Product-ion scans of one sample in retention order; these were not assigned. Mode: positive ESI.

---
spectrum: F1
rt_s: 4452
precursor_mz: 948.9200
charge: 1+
mzs: [938.3564,931.8289,710.8397,690.8122,689.6656,677.9930,675.7353,664.6974,663.7914,661.8578,649.7039,647.8034,629.8392,620.6082,618.6727,603.5877,551.6663,311.8514]
intensities: [0.23,0.84,0.28,0.34,0.29,0.29,1.00,0.61,0.26,0.28,0.82,0.96,0.23,0.22,0.50,0.83,0.22,0.26]

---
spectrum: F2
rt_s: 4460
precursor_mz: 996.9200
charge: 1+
mzs: [979.9623,979.1675,978.2892,961.9797,936.8785,935.1073,912.0193,894.5346,833.5147,739.8731,723.7838,675.7852,651.7327,649.7990,625.6724,611.6201,565.7532,353.1789]
intensities: [1.00,0.17,0.08,0.20,0.11,0.08,0.30,0.07,0.07,0.10,0.25,0.15,0.17,0.64,0.07,0.24,0.08,0.08]

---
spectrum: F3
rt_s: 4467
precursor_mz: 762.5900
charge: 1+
mzs: [745.6986,744.5438,621.6973,605.7154,577.6133,506.4797,378.3224,186.0112,184.9861,184.0160]
intensities: [0.02,0.03,0.03,0.01,0.14,0.01,0.02,0.10,0.25,1.00]

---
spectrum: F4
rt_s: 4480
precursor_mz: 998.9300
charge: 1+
mzs: [983.7787,981.8364,980.5882,935.7158,913.9483,796.3582,770.8011,739.5995,735.4922,734.4373,725.7422,699.7734,689.3548,670.2438,649.4501,612.6677,591.7847,421.4809]
intensities: [0.40,0.68,0.42,0.40,0.96,0.34,0.21,0.19,0.25,0.52,0.34,0.22,0.30,1.00,0.28,0.19,0.49,0.26]

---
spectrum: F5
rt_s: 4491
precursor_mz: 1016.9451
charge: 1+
mzs: [999.9864,981.7367,931.5328,745.7034,743.8083,719.6251,718.4871,717.6971,715.7170,689.6925,687.7862,661.7230,659.5940,633.6057,631.6199,605.5621,603.5560,577.6012]
intensities: [0.18,0.01,0.03,0.01,0.03,0.01,0.04,1.00,0.14,0.29,0.06,0.03,0.03,0.09,0.23,0.21,0.36,0.01]

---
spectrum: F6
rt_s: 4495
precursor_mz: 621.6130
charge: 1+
mzs: [621.6136,604.5613,603.6948,365.3435,347.3309,337.2716,309.3664,297.3158,281.3086,253.2589,239.2912,225.2623,211.2196,197.1980,183.1673,169.0901,155.1492,140.9962]
intensities: [1.00,0.18,0.20,0.78,0.78,0.23,0.80,0.49,0.36,0.26,0.41,0.24,0.39,0.34,0.38,0.42,0.48,0.18]

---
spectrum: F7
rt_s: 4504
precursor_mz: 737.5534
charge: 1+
mzs: [720.8483,719.7251,695.5823,681.4471,663.5637,613.5291,601.5373,591.6533,475.3093,455.2615,371.2047,319.2691,295.3014,263.2380,211.0770,186.1170,185.0734,184.0952]
intensities: [0.22,0.35,0.12,0.08,0.41,0.27,0.26,0.25,0.47,0.11,0.09,0.10,0.13,1.00,0.10,0.10,0.17,0.24]

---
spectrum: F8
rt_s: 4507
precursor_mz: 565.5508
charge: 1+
mzs: [548.4056,547.4361,341.4032,325.3576,310.2975,309.2584,297.3182,291.3617,281.2419,253.2995,239.3037,197.1082,183.2066,169.2102,155.1469,141.1284,137.1556,113.1478]
intensities: [0.27,0.11,0.10,0.14,0.08,1.00,0.25,0.36,0.53,0.48,0.22,0.19,0.17,0.23,0.24,0.12,0.09,0.13]

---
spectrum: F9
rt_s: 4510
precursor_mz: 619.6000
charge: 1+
mzs: [610.5057,601.4292,582.8557,564.0117,563.4056,498.9683,373.4414,363.4324,345.4223,337.3760,335.3565,310.3517,297.2456,265.2106,247.2897,233.2787,165.2072,141.1864]
intensities: [0.11,0.25,0.07,0.08,0.23,0.08,0.10,1.00,0.44,0.19,0.07,0.07,0.12,0.11,0.07,0.20,0.15,0.12]

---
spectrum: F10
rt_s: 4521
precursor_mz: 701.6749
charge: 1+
mzs: [684.6322,683.6395,419.4272,401.4027,391.3996,373.3778,363.3506,317.3413,307.3501,303.2539,275.3074,265.2996,261.2920,247.2503,219.1721,205.1286,165.1207,163.1924]
intensities: [0.05,0.15,1.00,0.53,0.80,0.46,0.06,0.08,0.05,0.05,0.06,0.06,0.08,0.10,0.05,0.05,0.07,0.04]

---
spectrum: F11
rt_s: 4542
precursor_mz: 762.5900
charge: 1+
mzs: [745.5457,744.4019,719.4256,621.6652,577.6606,506.1154,497.3885,385.3368,378.2423,186.1003,185.0057,184.0121]
intensities: [0.02,0.04,0.02,0.03,0.11,0.02,0.01,0.02,0.03,0.09,0.23,1.00]

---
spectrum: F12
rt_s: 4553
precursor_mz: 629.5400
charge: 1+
mzs: [612.6292,611.5751,573.7571,555.5540,345.2591,343.2669,342.2816,341.2943,289.2473,271.2103,270.2953,267.1691,261.2225,201.1418,189.1683,175.1225,163.0625,159.1534]
intensities: [0.07,0.07,0.03,0.03,0.30,0.24,0.38,1.00,0.07,0.09,0.03,0.05,0.02,0.02,0.04,0.02,0.03,0.03]

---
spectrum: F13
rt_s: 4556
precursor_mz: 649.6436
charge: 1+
mzs: [649.6399,632.6223,631.5843,393.3752,392.4707,375.3938,365.3672,337.3929,297.2751,281.2865,253.2993,239.2094,225.1516,211.1846,197.1459,183.1876,169.1120,141.1135]
intensities: [1.00,0.28,0.40,0.67,0.37,0.55,0.18,0.40,0.41,0.21,0.32,0.43,0.24,0.28,0.23,0.39,0.33,0.16]

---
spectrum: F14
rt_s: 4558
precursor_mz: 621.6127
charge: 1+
mzs: [604.5033,603.4630,577.0807,565.4033,365.4170,347.4220,309.3521,297.2806,267.2549,257.2463,239.2406,225.1905,211.2254,197.1251,183.2057,169.1813,141.1312,113.1398]
intensities: [0.11,0.16,0.07,0.06,1.00,0.76,0.72,0.69,0.13,0.08,0.46,0.49,0.52,0.34,0.32,0.31,0.20,0.08]

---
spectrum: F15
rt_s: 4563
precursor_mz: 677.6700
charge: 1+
mzs: [661.5527,660.5201,659.6815,647.9416,633.4545,621.5927,617.4804,421.4587,395.4138,394.3528,393.3559,375.4052,374.3985,269.2373,253.2813,239.2224,184.1473,177.2090]
intensities: [0.40,0.56,0.64,0.15,0.14,0.47,0.59,0.34,0.29,0.25,1.00,0.66,0.59,0.19,0.20,0.13,0.20,0.14]

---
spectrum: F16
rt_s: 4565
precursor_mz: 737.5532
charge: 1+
mzs: [720.5410,719.7803,702.3895,701.6236,663.6343,625.8360,614.7589,613.6954,601.5220,591.6779,475.4919,455.4013,360.2642,359.3730,263.2339,245.2764,185.0798,183.9929]
intensities: [0.13,0.64,0.17,0.16,0.28,0.15,0.14,0.36,0.37,0.50,0.35,0.11,0.13,0.14,1.00,0.21,0.14,0.12]

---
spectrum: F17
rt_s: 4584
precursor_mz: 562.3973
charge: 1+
mzs: [545.3405,544.5268,527.6694,526.5746,519.0979,508.5609,506.3734,485.3350,484.5235,444.3812,353.2501,310.2380,299.1993,281.0994,280.3023,279.3197,265.2025,255.1911]
intensities: [0.50,1.00,0.81,0.41,0.36,0.52,0.46,0.38,0.38,0.72,0.75,0.68,0.52,0.48,0.81,0.39,0.42,0.36]

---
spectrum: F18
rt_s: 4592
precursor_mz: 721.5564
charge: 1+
mzs: [704.5244,703.6061,661.4758,637.5299,632.7687,606.3857,597.6624,596.6396,595.3998,593.2345,580.7385,469.3516,464.2809,397.3609,282.3075,267.1775,185.1413,184.0921]
intensities: [0.28,0.05,0.23,0.03,0.03,0.34,0.13,0.05,0.42,0.03,0.05,0.05,0.03,0.03,0.03,0.03,0.17,1.00]

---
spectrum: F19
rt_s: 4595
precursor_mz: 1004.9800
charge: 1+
mzs: [1004.9683,988.0392,944.6611,907.6475,869.6692,741.5212,732.4618,705.7998,703.7141,689.7974,667.5964,661.6300,648.7198,635.6954,621.5627,593.7283,562.6205,364.2771]
intensities: [1.00,0.30,0.19,0.08,0.19,0.07,0.21,0.17,0.17,0.12,0.09,0.11,0.26,0.09,0.09,0.10,0.09,0.07]

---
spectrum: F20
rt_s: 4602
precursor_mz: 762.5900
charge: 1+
mzs: [745.6629,744.5641,719.6262,621.4825,577.5157,519.3876,505.3571,497.3860,386.2601,385.3435,378.2410,186.0534,185.0073,184.0059]
intensities: [0.01,0.03,0.01,0.02,0.11,0.02,0.01,0.01,0.01,0.01,0.05,0.12,0.26,1.00]

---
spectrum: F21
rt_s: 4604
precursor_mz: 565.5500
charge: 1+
mzs: [556.8650,548.4664,547.5494,506.0735,353.3920,350.6985,341.3950,325.3583,309.3304,299.3750,297.2237,282.2387,281.2729,263.2068,258.2057,253.2186,239.2924,155.0660]
intensities: [0.14,0.28,0.50,0.13,0.19,0.10,0.13,0.10,1.00,0.20,0.26,0.09,0.69,0.09,0.11,0.16,0.10,0.12]

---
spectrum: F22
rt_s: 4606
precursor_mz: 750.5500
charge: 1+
mzs: [733.4739,732.6319,707.6980,626.7291,624.5255,610.5681,609.6149,533.1083,392.3349,390.2633,387.3821,386.2473,366.3925,365.2176,364.2678,361.3643,359.3854,184.0360]
intensities: [0.02,0.36,0.10,0.12,0.02,0.02,0.29,0.02,0.23,0.52,0.30,0.03,0.05,0.05,1.00,0.15,0.03,0.09]

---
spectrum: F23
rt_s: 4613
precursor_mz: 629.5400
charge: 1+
mzs: [612.5117,611.5923,555.5240,346.3084,345.2945,343.2975,342.2806,341.2862,327.2403,289.2333,271.1953,267.2564,203.1297,189.1258,175.1423,173.1389,163.0827,145.0532]
intensities: [0.04,0.04,0.06,0.03,0.25,0.21,0.33,1.00,0.02,0.06,0.08,0.05,0.02,0.03,0.03,0.02,0.03,0.03]

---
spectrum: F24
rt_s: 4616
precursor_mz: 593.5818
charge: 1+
mzs: [585.2569,576.5894,575.5187,551.7933,459.1930,337.3523,327.3133,319.3987,310.3727,297.3008,281.1638,253.2467,251.7375,225.2417,197.2198,183.1243,155.1432,141.0640]
intensities: [1.00,0.17,0.36,0.08,0.09,0.50,0.14,0.21,0.10,0.20,0.30,0.17,0.10,0.12,0.11,0.13,0.14,0.13]

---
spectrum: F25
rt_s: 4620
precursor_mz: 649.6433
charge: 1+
mzs: [649.6419,632.6561,631.7141,394.2710,393.3236,375.3535,337.3339,297.3095,267.2760,263.2599,253.3014,239.2531,211.1748,197.2361,183.1560,169.1784,155.1427,141.0981]
intensities: [1.00,0.11,0.36,0.12,0.54,0.57,0.29,0.26,0.17,0.07,0.26,0.36,0.18,0.29,0.18,0.14,0.18,0.09]

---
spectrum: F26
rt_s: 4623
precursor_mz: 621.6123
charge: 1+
mzs: [605.4467,604.6846,603.6604,565.4720,365.4103,353.4360,337.3170,325.3550,309.3367,267.3262,239.2808,211.2133,197.1728,183.1913,169.2086,165.1532,155.1850,141.1511]
intensities: [0.17,0.14,0.52,0.17,0.36,0.27,1.00,0.50,0.46,0.25,0.20,0.51,0.33,0.38,0.30,0.17,0.52,0.25]

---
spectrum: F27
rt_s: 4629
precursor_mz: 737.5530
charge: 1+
mzs: [719.6488,664.6661,663.5049,632.5157,631.4511,613.6127,601.6125,591.5944,583.6280,575.6360,527.7327,519.4898,475.2725,463.2417,401.2878,263.1483,257.1205,184.9661]
intensities: [0.45,0.11,0.39,0.10,0.18,0.19,0.39,0.28,0.19,0.14,0.12,0.10,0.20,0.11,0.11,1.00,0.11,0.18]

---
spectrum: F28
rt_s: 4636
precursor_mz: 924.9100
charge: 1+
mzs: [907.7588,906.6016,865.7050,771.7634,665.5549,664.6942,653.6531,651.5663,627.6826,625.4902,605.6115,579.6496,578.4493,577.6681,435.0971,302.9979,298.9133,283.1121]
intensities: [1.00,0.23,0.27,0.15,0.45,0.23,0.14,0.27,0.19,0.34,0.32,0.49,0.15,0.20,0.16,0.20,0.19,0.25]

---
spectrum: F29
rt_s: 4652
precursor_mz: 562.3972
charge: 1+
mzs: [546.0208,545.3762,544.4974,526.3279,519.3442,503.7512,487.4242,474.5266,458.8480,453.4240,439.3484,400.3267,341.3406,307.3784,279.2841,263.1844,180.1729,140.0077]
intensities: [0.04,0.10,1.00,0.12,0.12,0.06,0.05,0.05,0.06,0.07,0.07,0.04,0.05,0.05,0.12,0.04,0.04,0.05]

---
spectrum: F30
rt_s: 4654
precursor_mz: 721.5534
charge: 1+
mzs: [704.5847,703.8359,703.1848,662.1948,661.5584,639.5914,633.0163,623.6819,606.5389,605.8801,597.6552,596.5314,595.3710,594.5295,580.6276,469.5010,185.0238,183.9914]
intensities: [0.23,0.11,0.02,0.03,0.22,0.02,0.03,0.03,0.19,0.06,0.15,0.03,0.54,0.03,0.03,0.04,0.15,1.00]

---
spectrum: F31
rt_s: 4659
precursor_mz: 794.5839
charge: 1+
mzs: [777.6771,735.6159,653.5623,632.6884,614.7562,549.5044,537.6275,535.5742,526.2166,524.0994,523.4473,521.5753,509.5250,495.4718,459.3698,457.2384,264.2386,183.9849]
intensities: [0.13,0.49,0.67,0.09,0.13,0.28,0.10,0.15,0.05,0.06,0.74,0.25,0.07,0.16,0.06,0.15,0.08,1.00]

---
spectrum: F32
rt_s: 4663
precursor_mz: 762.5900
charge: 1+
mzs: [745.9115,744.6453,720.4245,704.8486,702.5388,622.5961,621.6777,607.6263,577.6085,506.3370,498.3926,497.2599,479.9852,385.1890,378.1950,185.9564,184.9707,184.0004]
intensities: [0.02,0.05,0.03,0.02,0.02,0.01,0.05,0.02,0.13,0.04,0.01,0.03,0.01,0.01,0.05,0.09,0.28,1.00]

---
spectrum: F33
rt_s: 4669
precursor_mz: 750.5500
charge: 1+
mzs: [732.6359,707.5726,626.7156,609.5581,573.5729,441.3179,392.3147,390.2474,388.4152,387.2855,366.2892,365.2798,364.2375,361.3418,359.2475,266.3297,185.0442,184.0858]
intensities: [0.41,0.11,0.13,0.21,0.02,0.02,0.38,0.66,0.02,0.41,0.03,0.07,1.00,0.23,0.08,0.04,0.06,0.06]

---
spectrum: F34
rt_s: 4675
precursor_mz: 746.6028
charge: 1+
mzs: [729.5660,728.7399,704.6028,703.6011,605.5470,184.7909,183.9883]
intensities: [0.02,0.02,0.02,0.12,0.82,0.03,1.00]

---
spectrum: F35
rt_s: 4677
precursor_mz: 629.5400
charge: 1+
mzs: [611.6678,555.6006,345.3285,343.2808,342.2859,341.2917,339.3559,327.2847,289.2347,271.2224,270.3130,267.2571,215.1349,205.0901,189.1523,175.1326,173.1915,163.1816]
intensities: [0.04,0.02,0.23,0.23,0.37,1.00,0.02,0.02,0.05,0.12,0.03,0.06,0.03,0.04,0.03,0.03,0.02,0.04]

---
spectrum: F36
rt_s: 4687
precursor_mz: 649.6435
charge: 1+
mzs: [632.6741,631.5695,593.2496,393.4643,375.4645,365.3330,347.4098,325.2983,309.1788,267.1759,253.3136,239.2657,225.2557,211.0968,183.1378,169.1351,155.1171,141.1886]
intensities: [0.47,1.00,0.14,0.24,0.16,0.68,0.55,0.48,0.41,0.16,0.15,0.31,0.25,0.26,0.24,0.29,0.16,0.19]

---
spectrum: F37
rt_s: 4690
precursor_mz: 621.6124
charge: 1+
mzs: [604.6113,603.5718,565.3430,561.6377,537.1460,365.4496,347.4285,309.2674,281.2876,267.2838,257.3090,239.2938,211.1942,197.2369,183.1572,169.1427,155.1931,141.1432]
intensities: [0.35,1.00,0.24,0.23,0.17,0.63,0.55,0.50,0.20,0.13,0.14,0.20,0.28,0.25,0.24,0.28,0.33,0.13]

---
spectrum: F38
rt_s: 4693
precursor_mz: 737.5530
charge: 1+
mzs: [719.8606,719.0520,681.7043,663.5699,613.6877,601.6525,591.6292,565.6071,519.3178,476.3605,475.2532,320.3369,301.2222,263.2581,211.0626,186.1115,185.1784,184.0806]
intensities: [0.83,0.15,0.17,0.56,0.33,0.28,0.12,0.12,0.15,0.13,0.25,0.14,0.15,1.00,0.15,0.20,0.14,0.22]

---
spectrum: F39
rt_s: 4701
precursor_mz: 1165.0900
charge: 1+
mzs: [1147.9464,1131.4800,1104.5547,1080.1013,992.8353,893.0025,891.9750,890.9365,889.8748,864.8351,863.8661,862.8575,861.9524,835.9631,623.7409,556.3683,539.6286]
intensities: [0.04,0.02,0.01,0.02,0.01,0.01,0.81,0.45,0.12,0.04,1.00,0.72,0.13,0.01,0.02,0.02,0.01]

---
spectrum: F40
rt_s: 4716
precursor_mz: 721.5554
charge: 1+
mzs: [704.5522,703.7347,680.5216,665.3932,661.5136,606.4037,597.4698,596.4000,595.4586,580.5822,567.6003,538.5155,495.4177,469.1958,464.3942,440.3556,185.1310,184.0378]
intensities: [0.07,0.06,0.03,0.04,0.21,0.20,0.06,0.07,0.35,0.05,0.03,0.04,0.04,0.04,0.04,0.03,0.10,1.00]

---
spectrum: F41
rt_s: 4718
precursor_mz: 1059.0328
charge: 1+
mzs: [1059.0261,1041.7051,1040.7346,999.7204,927.9368,923.5082,894.5821,877.1532,839.4886,820.9894,802.6787,799.8856,786.0796,731.1509,674.5787,576.8947,469.4944,465.3558]
intensities: [1.00,0.50,0.21,0.09,0.40,0.31,0.15,0.12,0.18,0.08,0.09,0.11,0.19,0.09,0.14,0.08,0.07,0.07]

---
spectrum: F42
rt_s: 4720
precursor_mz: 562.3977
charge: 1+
mzs: [552.0024,545.4321,544.3842,526.7485,520.5925,517.2084,502.1368,475.2162,461.4671,405.2871,392.2747,340.3483,339.2699,312.1757,311.3220,256.2811,242.1858,223.2460]
intensities: [0.16,0.83,1.00,0.15,0.13,0.27,0.18,0.14,0.13,0.16,0.27,0.17,0.18,0.15,0.12,0.15,0.12,0.11]

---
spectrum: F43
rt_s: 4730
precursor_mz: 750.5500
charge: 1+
mzs: [733.7933,732.6993,707.6910,702.9119,690.2346,626.6155,610.6417,609.6155,479.5345,392.3522,391.2684,390.3679,387.3223,365.2848,364.2299,361.3961,359.3150,184.1283]
intensities: [0.05,0.39,0.20,0.03,0.08,0.13,0.04,0.26,0.04,0.28,0.04,0.84,0.57,0.12,1.00,0.16,0.06,0.06]

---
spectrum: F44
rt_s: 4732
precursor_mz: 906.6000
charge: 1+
mzs: [889.7651,821.5999,819.6436,791.7229,782.7287,777.6648,770.8662,712.6753,646.7297,633.5939,624.5383,609.6162,607.6664,606.6250,605.5792,601.3772,577.8276,287.0564]
intensities: [0.51,1.00,0.20,0.16,0.22,0.12,0.38,0.19,0.22,0.43,0.13,0.16,0.71,0.51,0.67,0.13,0.26,0.13]

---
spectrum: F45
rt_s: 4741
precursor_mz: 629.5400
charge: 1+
mzs: [612.5784,611.5582,555.5399,503.3165,346.3369,345.3181,343.2719,342.2599,341.2674,339.2906,327.3252,289.2442,271.2055,267.2426,203.2120,189.1485,175.1643,163.1147]
intensities: [0.05,0.05,0.03,0.02,0.04,0.26,0.20,0.35,1.00,0.02,0.03,0.06,0.07,0.04,0.04,0.03,0.03,0.04]

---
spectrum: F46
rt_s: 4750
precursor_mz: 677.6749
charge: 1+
mzs: [661.6083,660.5869,659.7437,634.2669,621.3992,617.5626,551.2689,545.5113,393.4583,375.4491,369.3632,325.2873,309.3324,253.2098,239.2137,197.1866,183.2138,127.0355]
intensities: [0.30,0.97,1.00,0.17,0.45,0.39,0.14,0.11,0.69,0.45,0.18,0.49,0.11,0.50,0.32,0.12,0.43,0.14]

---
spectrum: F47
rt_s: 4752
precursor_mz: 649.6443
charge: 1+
mzs: [633.2892,632.5814,631.6555,393.4145,375.3580,339.3219,337.2942,309.2364,297.2661,281.3031,267.2507,253.0716,239.2721,225.2361,211.1464,199.1272,183.2323,155.1279]
intensities: [0.17,0.73,1.00,0.31,0.27,0.27,0.13,0.10,0.21,0.11,0.12,0.19,0.20,0.42,0.10,0.11,0.19,0.18]

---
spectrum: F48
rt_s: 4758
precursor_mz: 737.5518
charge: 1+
mzs: [720.5325,719.7217,709.7138,695.7074,678.4155,663.6351,613.6983,601.6574,591.6903,495.9422,475.3616,438.4214,433.2662,323.3607,265.3149,263.3056,187.0559,184.1216]
intensities: [0.15,0.27,0.10,0.16,0.10,0.29,0.32,0.28,0.31,0.12,0.30,0.18,0.10,0.15,0.20,1.00,0.13,0.10]

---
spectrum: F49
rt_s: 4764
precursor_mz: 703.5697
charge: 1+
mzs: [695.2738,687.3790,686.5220,685.6806,606.5162,605.7435,541.6309,422.1884,419.4915,365.3195,364.3126,340.3087,339.3490,184.0018]
intensities: [0.04,0.01,0.03,0.16,0.01,0.02,0.01,0.01,0.01,0.09,0.13,0.04,0.03,1.00]

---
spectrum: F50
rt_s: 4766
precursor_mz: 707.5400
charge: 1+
mzs: [698.7869,696.3122,689.3962,672.7747,620.2245,609.5915,592.5551,583.5663,581.3867,580.4542,561.6866,479.3679,469.2726,456.5175,425.3820,321.1230,185.0253,184.0164]
intensities: [0.02,0.09,0.07,0.03,0.02,0.03,0.09,0.14,0.17,0.04,0.07,0.02,0.03,0.02,0.05,0.02,0.12,1.00]

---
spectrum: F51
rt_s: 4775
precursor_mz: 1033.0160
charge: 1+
mzs: [1014.9042,999.9294,990.1205,967.5050,948.6807,947.6265,946.2737,931.7457,925.7129,901.7803,896.6947,777.8348,689.7800,626.4704,563.4164,553.6866,536.2478,416.2188]
intensities: [0.33,0.34,0.17,0.28,0.86,1.00,0.18,0.35,0.16,0.45,0.29,0.27,0.45,0.29,0.33,0.22,0.18,0.63]

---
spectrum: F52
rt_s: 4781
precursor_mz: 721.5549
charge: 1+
mzs: [704.5855,703.5386,686.6019,661.5443,623.5579,606.4960,598.5424,597.5987,596.4848,595.4404,581.4675,580.6742,503.2751,501.6073,469.2236,273.3325,185.0315,183.9994]
intensities: [0.25,0.07,0.03,0.24,0.03,0.36,0.03,0.12,0.08,0.45,0.07,0.06,0.04,0.03,0.03,0.03,0.18,1.00]

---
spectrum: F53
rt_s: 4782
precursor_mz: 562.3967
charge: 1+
mzs: [553.8475,545.4482,544.4542,527.4883,526.6215,504.3134,502.5240,500.4301,462.2480,371.1462,345.1493,280.2043,263.7232,252.2907,248.2690,246.0769,235.0953,219.2307]
intensities: [0.10,0.16,1.00,0.25,0.16,0.08,0.15,0.07,0.10,0.12,0.09,0.15,0.09,0.10,0.07,0.10,0.07,0.15]

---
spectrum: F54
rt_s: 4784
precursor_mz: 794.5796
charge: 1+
mzs: [777.6371,776.7001,735.6187,653.6921,632.7415,614.7558,577.6123,551.5405,549.4710,537.5038,535.5727,523.4542,521.4995,509.6582,495.4195,459.2966,457.2247,183.9853]
intensities: [0.28,0.12,0.44,0.83,0.08,0.23,0.08,0.08,0.60,0.10,0.23,0.67,0.44,0.11,0.29,0.13,0.17,1.00]

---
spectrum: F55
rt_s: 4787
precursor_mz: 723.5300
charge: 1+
mzs: [706.6434,705.7566,664.7549,663.5888,639.2560,625.6370,608.6320,600.5918,599.5457,597.4583,577.4411,514.4719,415.1791,365.3356,364.3876,359.4284,233.1848,184.1756]
intensities: [0.08,0.12,0.05,0.09,0.04,0.12,0.04,0.10,1.00,0.07,0.04,0.04,0.04,0.08,0.18,0.06,0.04,0.06]

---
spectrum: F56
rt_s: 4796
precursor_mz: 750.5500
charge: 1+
mzs: [732.5733,707.5881,690.4713,626.6474,609.5884,604.4033,530.3092,412.2778,392.2481,390.3343,387.3012,366.4093,365.2045,364.2311,361.3073,359.3989,185.0254,184.0104]
intensities: [0.32,0.05,0.02,0.15,0.14,0.02,0.02,0.03,0.20,0.56,0.43,0.02,0.04,1.00,0.10,0.06,0.03,0.08]

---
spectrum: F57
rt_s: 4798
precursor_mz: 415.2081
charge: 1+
mzs: [397.3292,373.3241,372.2557,327.1074,302.2905,295.0869,279.1419,277.2807,247.0845,177.1312,145.1439,133.0863,126.9777,119.0511,117.0362,109.0111,97.0878,91.1167]
intensities: [0.11,0.01,0.01,0.01,0.01,0.34,0.05,0.07,0.06,0.02,0.02,0.07,0.08,1.00,0.01,0.01,0.02,0.06]

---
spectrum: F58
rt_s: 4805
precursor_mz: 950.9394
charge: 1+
mzs: [934.0673,933.1741,865.8823,853.8577,814.5150,768.6259,691.6447,687.7637,677.8460,651.6860,635.9648,631.8122,605.5723,565.6685,517.4327,427.7288,386.3916,306.1731]
intensities: [0.53,0.23,0.43,0.17,0.18,0.17,1.00,0.24,0.52,0.85,0.17,0.52,1.00,0.25,0.23,0.18,0.19,0.23]

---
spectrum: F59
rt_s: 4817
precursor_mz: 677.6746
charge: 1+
mzs: [661.5033,660.5093,659.6968,621.4631,617.4099,530.1699,463.3543,448.8339,435.3697,375.9245,369.4395,367.3004,337.4021,325.3232,309.3445,253.2545,197.1880,184.0584]
intensities: [0.24,1.00,0.76,0.63,0.53,0.15,0.16,0.18,0.18,0.26,0.29,0.14,0.20,0.21,0.20,0.20,0.18,0.26]

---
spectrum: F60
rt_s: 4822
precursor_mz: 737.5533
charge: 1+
mzs: [720.6138,719.7072,708.2894,694.2846,677.5967,663.5417,614.5304,611.4964,604.9053,601.5696,591.7661,529.5015,475.3506,404.3557,263.2456,245.2569,237.2203,184.1143]
intensities: [0.13,0.24,0.13,0.13,0.27,0.45,0.17,0.11,0.11,0.23,0.43,0.11,0.15,0.15,1.00,0.21,0.11,0.11]

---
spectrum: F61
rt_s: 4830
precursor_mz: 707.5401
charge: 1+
mzs: [690.7266,689.9033,676.3453,661.8648,647.5935,592.5552,581.4352,566.5954,561.6590,506.5270,469.2880,464.6998,421.4005,371.3930,326.9949,320.3627,184.9809,184.0454]
intensities: [0.03,0.14,0.02,0.02,0.04,0.03,0.10,0.03,0.06,0.03,0.03,0.02,0.03,0.02,0.03,0.02,0.26,1.00]

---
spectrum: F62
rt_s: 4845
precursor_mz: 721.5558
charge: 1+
mzs: [704.5853,703.5706,665.5255,661.6205,623.5698,619.5114,615.8262,606.4340,597.7623,596.4102,595.3660,575.6484,483.2686,469.1943,465.4417,394.2021,185.0977,183.9993]
intensities: [0.27,0.17,0.07,0.13,0.11,0.03,0.10,0.19,0.09,0.04,0.52,0.06,0.04,0.10,0.07,0.03,0.20,1.00]

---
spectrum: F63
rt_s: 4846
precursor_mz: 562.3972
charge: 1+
mzs: [554.2662,546.9153,545.4381,544.5338,532.3304,527.4219,475.2147,459.3102,452.5060,443.4828,302.2625,280.1913,279.3156,238.2357,203.1841,189.1499,180.1564,149.1104]
intensities: [0.12,0.19,0.13,1.00,0.09,0.12,0.17,0.13,0.10,0.09,0.11,0.29,0.24,0.11,0.09,0.11,0.10,0.09]

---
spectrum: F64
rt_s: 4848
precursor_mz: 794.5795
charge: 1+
mzs: [777.6672,776.6474,736.6355,735.6370,653.5711,632.8358,614.6779,577.5560,549.5393,537.5064,535.5657,523.4780,521.5766,509.5204,495.3522,459.2838,457.2416,184.0178]
intensities: [0.12,0.07,0.11,0.56,1.00,0.08,0.08,0.07,0.33,0.20,0.21,0.74,0.47,0.07,0.28,0.21,0.16,0.73]

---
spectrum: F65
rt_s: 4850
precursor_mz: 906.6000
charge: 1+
mzs: [890.0014,847.8008,821.6398,784.9965,782.5294,770.6356,646.5458,639.1309,636.6140,633.6842,624.5115,607.6183,606.6194,605.6592,604.6705,577.6355,561.7889,523.6760]
intensities: [0.21,0.13,0.82,0.17,0.17,0.21,0.12,0.11,0.10,0.65,0.18,0.36,0.11,1.00,0.22,0.30,0.16,0.12]

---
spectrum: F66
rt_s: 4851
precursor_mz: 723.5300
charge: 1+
mzs: [714.6160,706.4784,705.5737,681.5997,680.5678,664.5250,663.6227,625.6084,608.5828,600.5615,599.5293,597.2838,577.6566,365.2389,364.3303,360.3150,328.0988,249.2183]
intensities: [0.03,0.06,0.08,0.03,0.05,0.06,0.08,0.12,0.03,0.05,1.00,0.15,0.06,0.06,0.16,0.08,0.04,0.04]

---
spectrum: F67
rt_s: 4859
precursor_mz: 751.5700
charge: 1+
mzs: [734.5891,733.6536,708.5919,664.4892,628.4366,627.6238,610.6032,392.3118,391.2792,390.3083,388.2913,387.2529,365.2859,364.2928,362.3928,361.4293,359.3427,277.1977]
intensities: [0.07,0.59,0.20,0.08,0.10,0.33,0.39,0.22,0.46,0.52,0.26,0.21,0.40,1.00,0.19,0.14,0.08,0.14]

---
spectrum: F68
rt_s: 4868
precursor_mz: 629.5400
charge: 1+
mzs: [612.3917,346.3466,345.2348,343.2917,342.2744,341.2825,339.3701,327.2878,289.2484,271.1841,267.2156,215.0731,204.1589,203.2562,201.1527,189.0950,163.1068,159.1230]
intensities: [0.03,0.03,0.25,0.23,0.31,1.00,0.02,0.05,0.05,0.09,0.06,0.02,0.02,0.02,0.03,0.03,0.02,0.02]

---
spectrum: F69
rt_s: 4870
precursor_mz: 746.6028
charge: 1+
mzs: [729.5491,728.4440,704.5154,703.5754,605.6136,604.5625,482.4455,463.2130,434.3126,185.0363,184.0167,166.0224]
intensities: [0.03,0.03,0.03,0.14,0.64,0.03,0.01,0.02,0.01,0.02,1.00,0.01]

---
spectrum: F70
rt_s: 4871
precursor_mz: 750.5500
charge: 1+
mzs: [733.5394,732.5273,707.7022,663.5560,626.5853,609.5853,584.6855,533.5095,392.3276,390.2624,387.2883,366.4231,365.3300,364.2444,361.2595,360.2179,359.4187,184.2118]
intensities: [0.04,0.29,0.05,0.03,0.11,0.19,0.02,0.02,0.24,0.48,0.43,0.05,0.08,1.00,0.16,0.02,0.04,0.05]

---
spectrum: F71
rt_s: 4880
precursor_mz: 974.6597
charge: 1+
mzs: [957.9193,889.4297,843.6391,838.7834,821.6105,734.6030,719.0843,711.6908,703.8182,666.7771,655.8092,653.4809,650.6185,631.5869,627.6800,550.5282,400.2822,213.1760]
intensities: [0.52,0.21,0.82,0.19,0.31,0.18,0.59,0.22,0.84,0.32,0.72,0.28,0.53,0.22,1.00,0.59,0.18,0.41]

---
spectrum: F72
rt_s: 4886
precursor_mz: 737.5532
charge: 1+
mzs: [737.5576,719.7667,718.9817,663.5233,625.6793,617.5725,613.5522,611.3942,583.7338,519.3380,505.5302,475.3081,449.3319,413.2936,285.3558,283.2602,263.2758,184.0050]
intensities: [1.00,0.22,0.08,0.17,0.17,0.08,0.12,0.16,0.07,0.11,0.08,0.50,0.09,0.07,0.10,0.08,0.93,0.09]

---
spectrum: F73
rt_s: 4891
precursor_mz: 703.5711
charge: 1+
mzs: [695.2970,686.6862,685.6938,605.5233,541.6807,393.3995,365.2839,364.2797,340.3511,339.2995,185.1467,184.0371]
intensities: [0.03,0.02,0.16,0.04,0.01,0.01,0.13,0.12,0.05,0.03,0.01,1.00]

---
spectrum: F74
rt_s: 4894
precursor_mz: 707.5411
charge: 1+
mzs: [690.0176,651.5994,647.3967,609.6533,606.6182,595.4573,583.5853,581.4105,566.6027,552.1041,453.3830,451.2290,399.3713,380.8986,360.4109,301.1343,185.0414,183.9901]
intensities: [0.06,0.03,0.02,0.02,0.02,0.06,0.03,0.08,0.04,0.02,0.03,0.03,0.02,0.03,0.02,0.05,0.25,1.00]

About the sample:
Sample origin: Homo sapiens
MS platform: LTQ Orbitrap Velos
Preparation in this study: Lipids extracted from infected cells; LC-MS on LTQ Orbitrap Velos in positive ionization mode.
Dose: MOI 5
Material: cells
Treatment: mock infection
Strain: 2B4
Method: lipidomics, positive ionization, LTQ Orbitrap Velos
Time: 72 h post-infection
Data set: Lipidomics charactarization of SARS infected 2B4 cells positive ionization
